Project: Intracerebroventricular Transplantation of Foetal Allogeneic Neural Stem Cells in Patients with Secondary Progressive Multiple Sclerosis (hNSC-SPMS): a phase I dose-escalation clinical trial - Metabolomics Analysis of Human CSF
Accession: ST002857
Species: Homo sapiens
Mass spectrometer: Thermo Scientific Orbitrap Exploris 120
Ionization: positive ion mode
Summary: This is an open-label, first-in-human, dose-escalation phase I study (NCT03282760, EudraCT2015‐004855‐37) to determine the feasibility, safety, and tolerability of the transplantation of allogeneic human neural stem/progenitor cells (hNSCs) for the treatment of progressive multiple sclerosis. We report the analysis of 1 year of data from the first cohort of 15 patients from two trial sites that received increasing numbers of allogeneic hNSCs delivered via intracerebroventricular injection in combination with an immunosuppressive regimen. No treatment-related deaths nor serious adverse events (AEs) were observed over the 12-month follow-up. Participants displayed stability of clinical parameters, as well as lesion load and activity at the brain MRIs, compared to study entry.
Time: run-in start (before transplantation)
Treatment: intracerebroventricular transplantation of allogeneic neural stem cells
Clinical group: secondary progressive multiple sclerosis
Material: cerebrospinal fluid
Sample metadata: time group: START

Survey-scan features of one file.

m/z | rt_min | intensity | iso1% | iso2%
167.999 | 1.91 | 1.2e5 | - | -
183.022 | 1.91 | 1.1e5 | - | -
153.993 | 1.91 | 1.1e5 | - | -
135.117 | 1.91 | 1.0e5 | - | -
137.987 | 1.91 | 1.0e5 | - | -
401.265 | 1.91 | 8.5e4 | - | -
88.076 | 1.91 | 8.3e4 | - | -
145.122 | 1.91 | 7.1e4 | - | -
89.008 | 1.92 | 3.6e5 | - | -
91.505 | 1.92 | 1.4e5 | - | -
116.015 | 1.92 | 1.1e5 | - | -
115.075 | 1.92 | 1.1e5 | - | -
131.035 | 1.92 | 1.0e5 | - | -
344.215 | 1.92 | 8.2e4 | - | -
68.994 | 1.92 | 6.2e5 | - | -
426.218 | 1.92 | 4.0e5 | - | -
628.195 | 1.92 | 3.3e5 | 56 | -
269.137 | 1.92 | 1.4e5 | - | -
270.215 | 1.92 | 1.0e5 | - | -
634.151 | 1.92 | 9.4e4 | - | -
138.055 | 1.92 | 8.6e4 | - | -
187.097 | 1.92 | 5.2e4 | - | -
109.522 | 1.93 | 6.3e5 | - | -
131.534 | 1.93 | 2.7e5 | - | -
273.097 | 1.93 | 1.4e5 | - | -
434.305 | 1.93 | 1.3e5 | - | -
174.029 | 1.93 | 7.2e4 | - | -
155.987 | 1.93 | 6.7e4 | - | -
111.519 | 1.93 | 6.6e5 | 16 | -
153.055 | 1.93 | 2.1e5 | - | -
337.999 | 1.93 | 2.0e5 | - | -
267.157 | 1.93 | 1.9e5 | - | -
119.029 | 1.93 | 1.7e5 | - | -
225.043 | 1.93 | 1.5e5 | - | -
117.530 | 1.93 | 1.4e5 | - | -
196.017 | 1.93 | 1.3e5 | - | -
227.164 | 1.93 | 1.2e5 | - | -
267.196 | 1.93 | 1.2e5 | - | -
127.112 | 1.93 | 1.1e5 | - | -
81.521 | 1.93 | 1.0e5 | - | -
157.013 | 1.93 | 4.7e4 | - | -
345.227 | 1.93 | 3.4e5 | - | -
111.522 | 1.93 | 2.8e5 | - | -
109.524 | 1.93 | 2.6e5 | - | -
195.993 | 1.93 | 2.1e5 | - | -
269.138 | 1.93 | 1.2e5 | - | -
882.496 | 1.93 | 9.5e4 | - | -
200.972 | 1.93 | 9.2e4 | - | -
304.894 | 1.93 | 9.0e4 | - | -
97.969 | 1.93 | 6.8e4 | - | -
180.990 | 1.94 | 7.7e5 | - | -
139.963 | 1.94 | 3.1e5 | - | -
223.988 | 1.94 | 3.0e5 | - | -
201.991 | 1.94 | 2.5e5 | - | -
138.995 | 1.94 | 2.5e5 | - | -
199.169 | 1.94 | 2.1e5 | - | -
200.000 | 1.94 | 1.8e5 | - | -
181.988 | 1.94 | 1.6e5 | - | -
858.495 | 1.94 | 1.5e5 | - | -
283.030 | 1.94 | 1.4e5 | - | -
224.012 | 1.94 | 1.2e5 | - | -
183.982 | 1.94 | 1.1e5 | - | -
140.962 | 1.94 | 9.0e4 | - | -
130.050 | 1.94 | 8.4e4 | - | -
282.279 | 1.94 | 7.6e4 | - | -
556.173 | 1.94 | 7.5e4 | - | -
128.107 | 1.94 | 6.6e4 | - | -
177.040 | 1.94 | 7.7e5 | - | -
168.055 | 1.94 | 5.9e5 | - | -
150.044 | 1.94 | 4.8e5 | - | -
169.035 | 1.94 | 4.0e5 | - | -
392.259 | 1.94 | 4.0e5 | 40 | -
191.071 | 1.94 | 3.0e5 | - | -
192.051 | 1.94 | 2.2e5 | - | -
151.024 | 1.94 | 1.9e5 | - | -
203.081 | 1.94 | 1.8e5 | - | -
479.713 | 1.94 | 1.6e5 | 55 | -
399.267 | 1.94 | 1.5e5 | - | -
203.086 | 1.94 | 1.3e5 | - | -
185.983 | 1.94 | 1.2e5 | - | -
429.213 | 1.94 | 8.7e4 | - | -
742.194 | 1.94 | 8.3e4 | - | -
434.807 | 1.94 | 7.9e4 | - | -
821.530 | 1.94 | 6.9e4 | - | -
405.750 | 1.95 | 3.1e5 | - | -
379.251 | 1.95 | 3.0e5 | 68 | -
130.522 | 1.95 | 1.9e5 | - | -
132.102 | 1.95 | 1.8e5 | - | -
207.502 | 1.95 | 1.5e5 | - | -
491.713 | 1.95 | 9.7e4 | - | -
98.016 | 1.95 | 9.5e4 | - | -
420.290 | 1.95 | 1.4e5 | 62 | -
129.979 | 1.95 | 9.9e4 | - | -
782.189 | 1.95 | 8.4e4 | - | -
199.181 | 1.95 | 8.4e4 | - | -
132.066 | 1.95 | 8.4e4 | - | -
432.764 | 1.96 | 4.2e5 | 60 | -
107.070 | 1.96 | 2.3e5 | - | -
398.766 | 1.96 | 2.2e5 | - | -
256.264 | 1.96 | 2.1e5 | - | -
113.017 | 1.96 | 2.0e5 | - | -
770.534 | 1.96 | 1.6e5 | - | -
202.016 | 1.96 | 1.5e5 | - | -
150.056 | 1.96 | 1.3e5 | - | -
129.543 | 1.96 | 1.3e5 | - | -
405.741 | 1.96 | 9.1e4 | - | -
427.261 | 1.96 | 8.8e4 | - | -
430.251 | 1.96 | 8.4e4 | - | -
263.058 | 1.96 | 7.3e4 | - | -
251.201 | 1.96 | 7.3e4 | - | -
113.517 | 1.96 | 6.5e4 | - | -
420.258 | 1.96 | 7.1e5 | - | -
177.127 | 1.96 | 5.5e5 | - | -
433.298 | 1.96 | 2.7e5 | 47 | -
424.766 | 1.96 | 1.9e5 | - | -
378.243 | 1.96 | 1.6e5 | - | -
413.756 | 1.96 | 1.3e5 | - | -
122.970 | 1.96 | 1.0e5 | - | -
359.167 | 1.96 | 8.9e4 | - | -
414.281 | 1.96 | 8.8e4 | - | -
431.250 | 1.97 | 7.0e5 | 55 | -
229.141 | 1.97 | 6.6e5 | - | -
207.159 | 1.97 | 3.4e5 | - | -
367.209 | 1.97 | 2.8e5 | - | -
478.330 | 1.97 | 2.8e5 | - | -
786.538 | 1.97 | 2.3e5 | - | -
406.251 | 1.97 | 2.1e5 | - | -
392.756 | 1.97 | 2.1e5 | 59 | -
186.981 | 1.97 | 1.6e5 | - | -
401.761 | 1.97 | 1.5e5 | - | -
410.751 | 1.97 | 1.3e5 | - | -
520.140 | 1.97 | 1.2e5 | - | -
406.274 | 1.97 | 8.6e4 | - | -
731.037 | 1.97 | 8.0e4 | - | -
421.265 | 1.97 | 5.5e5 | - | -
327.217 | 1.97 | 2.3e5 | - | -
433.772 | 1.97 | 1.6e5 | 57 | -
349.258 | 1.97 | 1.4e5 | - | -
520.340 | 1.97 | 1.3e5 | - | -
521.136 | 1.97 | 1.1e5 | - | -
111.023 | 1.97 | 1.0e5 | - | -
155.107 | 1.97 | 8.1e4 | - | -
227.128 | 1.97 | 7.0e4 | - | -
123.055 | 1.97 | 5.4e4 | - | -
115.073 | 1.98 | 7.0e5 | - | -
701.560 | 1.98 | 2.6e5 | 44 | -
91.057 | 1.98 | 2.4e5 | - | -
706.585 | 1.98 | 1.4e5 | - | -
393.740 | 1.98 | 1.2e5 | - | -
340.285 | 1.98 | 1.1e5 | - | -
131.035 | 1.98 | 8.8e4 | - | -
127.112 | 1.98 | 6.8e4 | - | -
175.090 | 1.98 | 6.3e4 | - | -
73.047 | 1.98 | 2.4e5 | - | -
799.038 | 1.98 | 1.7e5 | 107 | -
429.750 | 1.98 | 1.5e5 | - | -
727.564 | 1.98 | 1.0e5 | - | -
268.063 | 1.98 | 9.4e4 | - | -
314.277 | 1.98 | 7.2e4 | - | -
205.017 | 1.98 | 3.0e5 | - | -
770.032 | 1.98 | 1.6e5 | - | -
285.242 | 1.98 | 5.6e4 | - | -
400.767 | 1.99 | 3.4e5 | - | -
797.529 | 1.99 | 2.4e5 | - | -
411.758 | 1.99 | 2.1e5 | 58 | -
810.031 | 1.99 | 1.8e5 | - | -
139.988 | 1.99 | 1.6e5 | - | -
811.543 | 1.99 | 1.6e5 | 94 | -
444.764 | 1.99 | 1.4e5 | - | -
207.018 | 1.99 | 1.1e5 | - | -
420.277 | 1.99 | 1.1e5 | - | -
235.206 | 1.99 | 8.3e4 | - | -
237.221 | 1.99 | 8.2e4 | - | -
239.237 | 1.99 | 6.6e4 | - | -
99.513 | 1.99 | 4.1e5 | - | -
417.750 | 1.99 | 2.0e5 | - | -
772.550 | 1.99 | 1.7e5 | - | -
418.758 | 1.99 | 1.1e5 | - | -
782.033 | 1.99 | 1.0e5 | - | -
163.991 | 2.00 | 1.7e5 | - | -
132.531 | 2.00 | 1.3e5 | - | -
822.537 | 2.00 | 1.2e5 | - | -
800.549 | 2.00 | 1.2e5 | - | -
283.190 | 2.00 | 8.4e4 | - | -
543.101 | 2.00 | 6.9e4 | - | -
800.673 | 2.00 | 5.3e4 | - | -
230.106 | 2.00 | 3.0e5 | - | -
161.096 | 2.00 | 2.8e5 | - | -
798.031 | 2.00 | 2.0e5 | - | -
758.032 | 2.00 | 1.8e5 | - | -
539.146 | 2.00 | 1.2e5 | - | -
84.081 | 2.00 | 1.1e5 | - | -
859.498 | 2.00 | 8.5e4 | - | -
75.100 | 2.00 | 8.3e4 | - | -
406.242 | 2.00 | 6.5e4 | - | -
151.123 | 2.01 | 4.3e5 | - | -
68.993 | 2.01 | 3.8e5 | - | -
785.530 | 2.01 | 2.1e5 | - | -
823.544 | 2.01 | 1.4e5 | - | -
745.594 | 2.01 | 1.2e5 | - | -
158.096 | 2.01 | 1.2e5 | - | -
131.962 | 2.01 | 1.0e5 | - | -
335.167 | 2.01 | 1.0e5 | - | -
288.253 | 2.01 | 6.9e4 | - | -
327.253 | 2.01 | 6.5e4 | - | -
352.793 | 2.01 | 2.9e5 | - | -
422.311 | 2.01 | 2.1e5 | - | -
809.530 | 2.01 | 2.1e5 | - | -
119.014 | 2.01 | 1.8e5 | - | -
250.619 | 2.01 | 1.6e5 | - | -
754.564 | 2.01 | 9.3e4 | - | -
540.143 | 2.01 | 8.5e4 | - | -
158.962 | 2.01 | 7.3e4 | - | -
823.039 | 2.01 | 7.2e4 | - | -
267.232 | 2.01 | 6.3e4 | - | -
105.954 | 2.02 | 7.4e5 | - | -
300.290 | 2.02 | 7.2e5 | - | -
810.536 | 2.02 | 2.5e5 | 63 | -
365.299 | 2.02 | 1.8e5 | - | -
812.551 | 2.02 | 1.3e5 | - | -
774.600 | 2.02 | 1.0e5 | - | -
311.222 | 2.02 | 7.5e4 | - | -
742.064 | 2.02 | 6.4e4 | - | -
100.112 | 2.02 | 6.4e4 | - | -
171.149 | 2.02 | 2.7e5 | - | -
538.145 | 2.02 | 2.5e5 | - | -
521.118 | 2.02 | 1.8e5 | 45 | -
800.046 | 2.02 | 1.6e5 | 52 | -
745.558 | 2.02 | 1.6e5 | - | -
115.077 | 2.02 | 1.4e5 | - | -
799.669 | 2.02 | 9.1e4 | - | -
146.081 | 2.02 | 7.4e4 | - | -
787.666 | 2.02 | 6.9e4 | - | -
145.076 | 2.02 | 3.1e5 | - | -
391.284 | 2.02 | 2.8e5 | - | -
798.536 | 2.02 | 2.6e5 | - | -
733.558 | 2.02 | 2.6e5 | - | -
90.507 | 2.02 | 2.2e5 | - | -
771.038 | 2.02 | 1.5e5 | 75 | -
171.138 | 2.02 | 9.0e4 | - | -
820.528 | 2.02 | 8.9e4 | - | -
594.159 | 2.02 | 5.7e4 | - | -
759.037 | 2.03 | 1.7e5 | - | -
544.340 | 2.03 | 1.5e5 | 48 | -
753.557 | 2.03 | 1.1e5 | 96 | -
822.032 | 2.03 | 1.0e5 | - | -
896.540 | 2.03 | 7.4e4 | - | -
715.576 | 2.03 | 6.5e4 | - | -
217.034 | 2.03 | 5.6e4 | - | -
689.560 | 2.03 | 5.8e5 | 45 | -
742.576 | 2.03 | 2.5e5 | - | -
213.142 | 2.03 | 2.0e5 | - | -
766.537 | 2.03 | 7.3e4 | - | -
112.018 | 2.04 | 7.0e5 | - | -
336.278 | 2.04 | 2.5e5 | - | -
786.031 | 2.04 | 2.1e5 | 67 | -
818.567 | 2.04 | 1.3e5 | - | -
342.278 | 2.04 | 1.1e5 | - | -
401.266 | 2.04 | 1.0e5 | - | -
141.091 | 2.04 | 6.7e4 | - | -
560.132 | 2.04 | 6.4e4 | - | -
183.021 | 2.04 | 5.0e4 | - | -
230.248 | 2.04 | 2.3e5 | - | -
227.201 | 2.04 | 2.1e5 | - | -
418.251 | 2.04 | 1.2e5 | - | -
119.029 | 2.04 | 1.0e5 | - | -
766.061 | 2.04 | 8.4e4 | - | -
407.346 | 2.04 | 8.2e4 | - | -
465.128 | 2.04 | 8.2e4 | - | -
821.588 | 2.04 | 4.9e4 | - | -
213.110 | 2.05 | 4.9e5 | - | -
357.049 | 2.05 | 3.2e5 | - | -
415.052 | 2.05 | 2.7e5 | 28 | -
174.128 | 2.05 | 1.5e5 | - | -
393.330 | 2.05 | 9.8e4 | - | -
730.539 | 2.05 | 2.8e5 | 47 | -
413.267 | 2.05 | 1.1e5 | - | -
820.622 | 2.05 | 1.0e5 | - | -
413.756 | 2.05 | 7.6e4 | - | -
243.159 | 2.05 | 7.4e4 | - | -
271.190 | 2.05 | 6.1e4 | - | -
243.196 | 2.05 | 5.5e4 | - | -
717.591 | 2.06 | 1.3e5 | 60 | -
406.338 | 2.06 | 1.3e5 | 63 | -
131.035 | 2.06 | 1.2e5 | - | -
747.610 | 2.06 | 1.0e5 | - | -
798.599 | 2.06 | 7.2e4 | - | -
691.566 | 2.06 | 6.9e4 | - | -
782.034 | 2.06 | 5.9e4 | - | -
239.237 | 2.06 | 5.6e4 | - | -
668.177 | 2.06 | 5.5e4 | - | -
213.600 | 2.06 | 5.2e5 | 18 | -
209.154 | 2.06 | 5.1e5 | - | -
813.621 | 2.06 | 4.2e5 | - | -
356.294 | 2.06 | 3.9e5 | 36 | -
186.131 | 2.06 | 3.6e5 | - | -
431.756 | 2.06 | 2.0e5 | - | -
357.302 | 2.06 | 1.7e5 | - | -
397.333 | 2.06 | 1.3e5 | - | -
718.575 | 2.06 | 1.2e5 | - | -
115.077 | 2.06 | 9.3e4 | - | -
822.638 | 2.06 | 9.0e4 | - | -
819.609 | 2.06 | 8.4e4 | - | -
592.470 | 2.06 | 7.0e4 | - | -
344.215 | 2.06 | 6.7e4 | - | -
113.517 | 2.06 | 6.1e4 | - | -
135.003 | 2.06 | 5.8e4 | - | -
352.291 | 2.07 | 5.7e5 | - | -
772.586 | 2.07 | 5.0e5 | - | -
811.669 | 2.07 | 4.8e5 | 62 | -
228.269 | 2.07 | 4.7e5 | - | -
744.555 | 2.07 | 3.4e5 | - | -
732.610 | 2.07 | 1.9e5 | - | -
797.625 | 2.07 | 1.5e5 | - | -
247.167 | 2.07 | 1.2e5 | - | -
277.216 | 2.07 | 9.5e4 | - | -
772.621 | 2.07 | 9.5e4 | - | -
370.309 | 2.07 | 7.4e4 | - | -
105.954 | 2.07 | 6.8e5 | - | -
785.653 | 2.07 | 3.5e5 | 47 | -
813.685 | 2.07 | 3.1e5 | 59 | -
184.073 | 2.07 | 2.0e5 | - | -
797.589 | 2.07 | 1.8e5 | - | -
88.076 | 2.07 | 1.0e5 | - | -
365.800 | 2.07 | 9.5e4 | - | -
522.356 | 2.07 | 8.6e4 | - | -
385.167 | 2.07 | 8.0e4 | - | -
926.269 | 2.07 | 7.3e4 | - | -
158.154 | 2.07 | 6.3e4 | - | -
720.555 | 2.07 | 5.7e4 | - | -
752.559 | 2.07 | 4.6e4 | - | -
427.267 | 2.07 | 7.6e5 | 30 | -
405.285 | 2.07 | 7.0e5 | - | -
302.305 | 2.07 | 6.5e5 | - | -
732.555 | 2.07 | 6.1e5 | - | -
387.274 | 2.07 | 3.2e5 | 23 | -
299.062 | 2.07 | 2.9e5 | - | -
744.591 | 2.07 | 2.8e5 | - | -
746.607 | 2.07 | 2.5e5 | - | -
227.026 | 2.07 | 2.1e5 | - | -
836.616 | 2.07 | 2.0e5 | - | -
743.578 | 2.07 | 1.5e5 | - | -
339.054 | 2.07 | 1.5e5 | - | -
322.078 | 2.07 | 1.3e5 | - | -
753.055 | 2.07 | 1.3e5 | - | -
371.316 | 2.07 | 1.2e5 | - | -
412.018 | 2.07 | 9.9e4 | - | -
361.036 | 2.07 | 9.7e4 | - | -
727.563 | 2.07 | 8.6e4 | - | -
311.222 | 2.07 | 7.4e4 | - | -
237.221 | 2.07 | 7.0e4 | - | -
235.130 | 2.07 | 6.7e4 | - | -
822.031 | 2.07 | 6.1e4 | - | -
281.051 | 2.07 | 5.8e4 | - | -
731.608 | 2.08 | 3.6e5 | - | -
773.589 | 2.08 | 2.3e5 | - | -
318.300 | 2.08 | 1.7e5 | - | -
397.325 | 2.08 | 1.4e5 | - | -
336.780 | 2.08 | 1.2e5 | - | -
370.992 | 2.08 | 1.1e5 | - | -
397.834 | 2.08 | 8.2e4 | - | -
181.072 | 2.08 | 6.3e4 | - | -
775.605 | 2.08 | 6.2e4 | - | -
235.206 | 2.08 | 6.0e4 | - | -
765.055 | 2.08 | 5.9e4 | - | -
771.038 | 2.08 | 5.9e4 | - | -
341.262 | 2.08 | 5.4e4 | - | -
258.279 | 2.08 | 4.7e5 | - | -
734.571 | 2.08 | 2.6e5 | - | -
805.054 | 2.08 | 1.6e5 | - | -
131.035 | 2.08 | 8.3e4 | - | -
199.169 | 2.08 | 8.1e4 | - | -
355.278 | 2.08 | 4.8e4 | - | -
796.586 | 2.09 | 3.5e5 | - | -
161.081 | 2.09 | 2.0e5 | - | -
772.076 | 2.09 | 6.9e4 | - | -
398.842 | 2.09 | 5.9e4 | - | -
124.968 | 2.09 | 5.0e4 | - | -
81.045 | 2.09 | 5.9e5 | - | -
83.060 | 2.09 | 3.3e5 | - | -
87.092 | 2.09 | 9.5e4 | - | -
211.133 | 2.09 | 8.5e4 | - | -
693.118 | 2.09 | 7.0e4 | - | -
111.024 | 2.09 | 6.5e4 | - | -
521.136 | 2.09 | 5.4e4 | - | -
113.071 | 2.10 | 5.1e5 | - | -
814.625 | 2.10 | 1.2e5 | - | -
924.270 | 2.10 | 1.1e5 | - | -
214.253 | 2.10 | 1.0e5 | - | -
785.085 | 2.10 | 8.8e4 | - | -
765.558 | 2.10 | 8.2e4 | - | -
820.077 | 2.10 | 7.8e4 | 112 | -
767.068 | 2.10 | 6.8e4 | - | -
133.960 | 2.10 | 5.1e4 | - | -
767.578 | 2.10 | 2.7e5 | - | -
796.622 | 2.10 | 2.5e5 | - | -
136.022 | 2.10 | 2.0e5 | - | -
688.162 | 2.10 | 1.7e5 | - | -
689.163 | 2.10 | 1.4e5 | 57 | -
398.341 | 2.10 | 1.2e5 | - | -
